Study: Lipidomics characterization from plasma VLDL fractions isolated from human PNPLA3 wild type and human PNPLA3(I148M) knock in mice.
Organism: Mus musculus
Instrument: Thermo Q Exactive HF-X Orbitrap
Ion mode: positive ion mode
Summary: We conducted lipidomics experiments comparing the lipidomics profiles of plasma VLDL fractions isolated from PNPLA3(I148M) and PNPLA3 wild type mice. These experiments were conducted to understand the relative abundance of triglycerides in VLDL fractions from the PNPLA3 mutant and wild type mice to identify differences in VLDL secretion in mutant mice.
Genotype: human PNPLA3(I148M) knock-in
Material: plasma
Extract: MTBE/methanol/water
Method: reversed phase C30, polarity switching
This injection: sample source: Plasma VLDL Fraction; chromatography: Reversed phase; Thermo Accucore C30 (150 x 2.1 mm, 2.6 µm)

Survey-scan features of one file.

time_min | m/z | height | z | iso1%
3.70 | 395.315 | 1.5e5 | - | -
3.71 | 480.345 | 3.0e5 | 1 | 26
3.85 | 636.424 | 3.3e5 | 1 | 35
4.10 | 536.371 | 2.0e5 | - | -
4.11 | 358.368 | 8.9e5 | 1 | 25
4.19 | 300.290 | 1.6e5 | - | -
4.23 | 312.362 | 6.0e5 | 1 | 22
4.31 | 285.298 | 3.1e5 | - | -
4.34 | 554.176 | 2.8e5 | 1 | 52
4.35 | 371.101 | 1.9e5 | - | -
4.40 | 698.461 | 1.9e5 | 1 | 41
4.46 | 314.341 | 3.1e5 | 1 | 19
4.46 | 368.425 | 1.8e5 | - | -
4.74 | 270.315 | 2.0e5 | - | -
4.89 | 524.431 | 2.1e5 | - | -
5.00 | 325.271 | 3.2e5 | - | -
5.00 | 388.394 | 2.9e5 | 1 | 32
5.05 | 225.065 | 1.9e5 | - | -
5.05 | 277.069 | 1.5e5 | - | -
5.06 | 223.070 | 5.0e5 | - | -
5.06 | 457.305 | 3.6e5 | 1 | 19
5.06 | 397.235 | 1.7e5 | - | -
5.12 | 482.324 | 6.5e5 | 1 | 31
5.58 | 383.444 | 4.5e5 | - | -
5.60 | 270.243 | 2.3e5 | - | -
5.60 | 208.170 | 1.5e5 | - | -
5.61 | 408.309 | 9.1e5 | 1 | 23
5.61 | 226.180 | 8.9e5 | 1 | 10
5.61 | 431.384 | 4.4e5 | 1 | 24
5.61 | 474.390 | 4.2e5 | 1 | 34
5.61 | 209.154 | 3.6e5 | - | -
5.61 | 430.364 | 3.5e5 | 1 | 27
5.61 | 229.199 | 2.7e5 | - | -
5.61 | 538.387 | 2.6e5 | 1 | 41
5.91 | 510.392 | 3.8e5 | 1 | 30
6.00 | 255.106 | 2.7e5 | - | -
6.04 | 520.421 | 1.9e5 | 1 | 32
6.10 | 628.195 | 3.9e5 | 1 | 55
6.10 | 339.287 | 3.0e5 | - | -
6.19 | 244.191 | 6.1e5 | 1 | 13
6.35 | 328.321 | 3.3e5 | 1 | 24
6.50 | 285.298 | 2.7e5 | - | -
6.50 | 354.337 | 2.6e5 | - | -
6.52 | 250.178 | 6.5e5 | - | -
6.52 | 430.364 | 3.7e5 | 1 | 23
6.52 | 230.989 | 3.6e5 | - | -
6.52 | 376.319 | 3.2e5 | - | -
6.52 | 205.059 | 3.0e5 | - | -
6.52 | 303.180 | 2.0e5 | - | -
6.52 | 266.173 | 2.0e5 | - | -
6.52 | 310.235 | 1.6e5 | - | -
6.53 | 225.065 | 7.7e5 | - | -
6.53 | 406.329 | 6.1e5 | 1 | 29
6.53 | 474.390 | 5.0e5 | 1 | 36
6.53 | 433.305 | 3.7e5 | - | -
6.53 | 384.347 | 3.3e5 | 1 | 32
6.53 | 374.303 | 2.9e5 | - | -
6.53 | 269.065 | 2.7e5 | - | -
6.53 | 717.613 | 2.4e5 | 1 | 52
6.53 | 517.256 | 2.2e5 | - | -
6.53 | 233.054 | 2.2e5 | - | -
6.53 | 283.080 | 2.1e5 | - | -
6.53 | 373.235 | 1.9e5 | - | -
6.53 | 739.599 | 1.9e5 | 1 | 51
6.53 | 415.211 | 1.7e5 | - | -
6.53 | 551.241 | 1.6e5 | - | -
6.53 | 339.139 | 1.5e5 | - | -
6.55 | 338.108 | 3.5e5 | - | -
6.55 | 443.183 | 2.0e5 | - | -
6.58 | 469.393 | 2.0e5 | - | -
6.62 | 703.541 | 2.9e5 | - | -
6.64 | 479.348 | 2.6e5 | - | -
6.65 | 350.266 | 2.8e5 | - | -
6.67 | 459.320 | 4.1e5 | - | -
6.67 | 392.313 | 2.3e5 | - | -
6.67 | 230.989 | 1.8e5 | - | -
6.68 | 760.665 | 3.9e5 | - | -
6.68 | 759.673 | 3.7e5 | - | -
6.68 | 282.279 | 3.6e5 | - | -
6.68 | 761.691 | 2.9e5 | 1 | 42
6.68 | 786.686 | 2.6e5 | - | -
6.68 | 875.756 | 2.3e5 | 1 | 50
6.68 | 399.251 | 2.2e5 | - | -
6.68 | 461.316 | 1.5e5 | - | -
6.68 | 436.400 | 1.5e5 | - | -
6.69 | 678.471 | 5.2e5 | 1 | 44
6.69 | 739.573 | 4.6e5 | - | -
6.69 | 277.069 | 2.3e5 | - | -
6.72 | 350.326 | 7.6e5 | - | -
6.74 | 584.474 | 7.5e5 | - | -
6.74 | 556.442 | 6.7e5 | - | -
6.74 | 628.500 | 6.1e5 | - | -
6.74 | 364.342 | 2.7e5 | - | -
6.75 | 540.447 | 8.0e5 | - | -
6.75 | 375.347 | 1.8e5 | - | -
6.77 | 397.329 | 1.6e5 | - | -
6.78 | 392.373 | 2.4e5 | - | -
6.78 | 645.498 | 1.9e5 | - | -
6.81 | 454.293 | 4.3e5 | 1 | 30
6.81 | 439.383 | 3.6e5 | - | -
